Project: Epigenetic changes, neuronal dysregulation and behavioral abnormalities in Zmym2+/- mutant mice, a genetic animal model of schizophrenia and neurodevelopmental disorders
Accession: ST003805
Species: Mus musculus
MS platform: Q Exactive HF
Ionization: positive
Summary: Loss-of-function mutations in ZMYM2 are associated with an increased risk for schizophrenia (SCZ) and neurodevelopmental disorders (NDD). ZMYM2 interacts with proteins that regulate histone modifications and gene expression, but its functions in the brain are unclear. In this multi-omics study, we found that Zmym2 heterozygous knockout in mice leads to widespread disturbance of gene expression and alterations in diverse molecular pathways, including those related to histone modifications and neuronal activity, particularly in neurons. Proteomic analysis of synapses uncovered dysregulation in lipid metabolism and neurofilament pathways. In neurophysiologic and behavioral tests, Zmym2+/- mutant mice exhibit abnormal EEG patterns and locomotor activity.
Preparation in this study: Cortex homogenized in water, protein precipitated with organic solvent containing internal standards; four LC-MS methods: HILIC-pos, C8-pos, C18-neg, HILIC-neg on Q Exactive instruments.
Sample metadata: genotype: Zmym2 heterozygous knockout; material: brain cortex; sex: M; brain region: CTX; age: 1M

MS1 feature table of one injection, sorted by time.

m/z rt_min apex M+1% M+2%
354.337 1.99 2.5e6 22 3
565.566 1.99 1.8e6 41 -
172.133 1.99 1.5e6 - -
170.118 1.99 1.3e6 - -
350.326 1.99 5.6e5 19 -
788.661 1.99 3.3e5 43 13
786.645 1.99 2.7e5 - -
280.263 2.00 6.4e5 23 -
563.540 2.00 2.7e5 - -
195.138 2.00 2.7e5 - -
760.629 2.01 3.2e6 48 12
581.551 2.01 5.9e5 37 -
249.206 2.01 5.2e5 14 -
256.264 2.01 3.6e5 15 -
336.311 2.01 7.1e5 22 -
142.123 2.01 5.9e5 - -
135.081 2.01 4.7e5 - -
319.284 2.01 3.7e5 23 -
375.322 2.01 3.4e5 - -
537.536 2.02 3.2e6 37 7
339.289 2.02 2.5e6 25 -
188.128 2.02 2.2e6 10 -
153.091 2.02 1.1e6 10 -
341.305 2.02 7.0e5 24 -
732.599 2.02 6.6e5 47 -
158.154 2.02 5.6e5 - -
125.096 2.02 4.2e5 - -
367.321 2.02 3.3e5 25 -
582.594 2.02 2.7e5 41 -
155.107 2.02 1.2e6 - -
311.258 2.02 8.8e5 - -
772.593 2.02 6.0e5 60 -
577.519 2.02 5.8e5 47 -
734.615 2.02 3.3e5 42 -
152.107 2.02 3.3e5 - -
171.102 2.02 2.9e5 - -
109.101 2.03 9.3e5 9 -
315.134 2.03 3.2e5 - -
366.300 2.03 2.9e5 24 -
336.326 2.03 2.8e6 22 -
372.290 2.03 4.3e5 29 -
350.305 2.03 3.9e5 24 -
278.248 2.03 3.3e5 - -
337.237 2.03 2.8e5 - -
232.191 2.03 2.3e6 15 -
748.593 2.03 1.5e6 41 12
326.305 2.03 1.5e6 23 -
746.578 2.03 1.4e6 43 -
288.253 2.03 1.3e6 20 -
256.227 2.03 1.2e6 14 -
211.170 2.03 1.1e6 15 11
212.165 2.03 9.5e5 13 -
720.562 2.03 9.4e5 43 13
193.159 2.03 9.1e5 14 -
483.417 2.03 7.3e5 32 -
324.290 2.03 6.5e5 21 -
175.148 2.03 5.6e5 15 -
240.196 2.03 5.2e5 18 -
298.274 2.03 4.6e5 22 -
348.290 2.03 4.4e5 22 -
296.258 2.03 4.1e5 - -
294.243 2.03 3.5e5 - -
370.332 2.03 3.5e5 25 -
551.504 2.03 3.0e5 30 -
163.133 2.03 2.9e5 - -
453.369 2.03 2.5e5 - -
214.180 2.04 3.2e6 14 -
728.604 2.04 1.6e6 43 12
285.242 2.04 1.4e6 19 -
438.379 2.04 1.4e6 21 -
380.337 2.04 1.2e6 20 -
300.290 2.04 1.2e6 23 -
394.353 2.04 9.4e5 23 -
328.321 2.04 7.9e5 21 -
242.212 2.04 7.6e5 14 -
782.650 2.04 6.3e5 45 27
230.175 2.04 5.7e5 - -
437.374 2.04 5.2e5 - -
798.645 2.04 4.8e5 41 -
258.243 2.04 4.6e5 21 -
215.083 2.04 3.7e5 - -
186.149 2.04 3.6e5 - -
232.170 2.04 3.5e5 - -
363.310 2.04 3.4e5 - -
279.093 2.04 3.1e5 27 -
710.593 2.04 2.9e5 40 -
218.154 2.04 2.8e5 - -
184.170 2.04 2.7e5 - -
385.274 2.04 2.8e6 26 -
424.363 2.04 1.8e6 22 -
468.390 2.04 1.1e6 27 -
273.254 2.04 8.6e5 17 -
482.406 2.04 8.1e5 16 -
792.671 2.04 6.6e5 42 11
726.588 2.04 5.8e5 42 -
348.274 2.04 4.6e5 20 -
183.078 2.04 3.5e5 - -
216.196 2.04 3.1e5 - -
526.432 2.04 2.9e5 30 -
512.416 2.04 2.7e5 - -
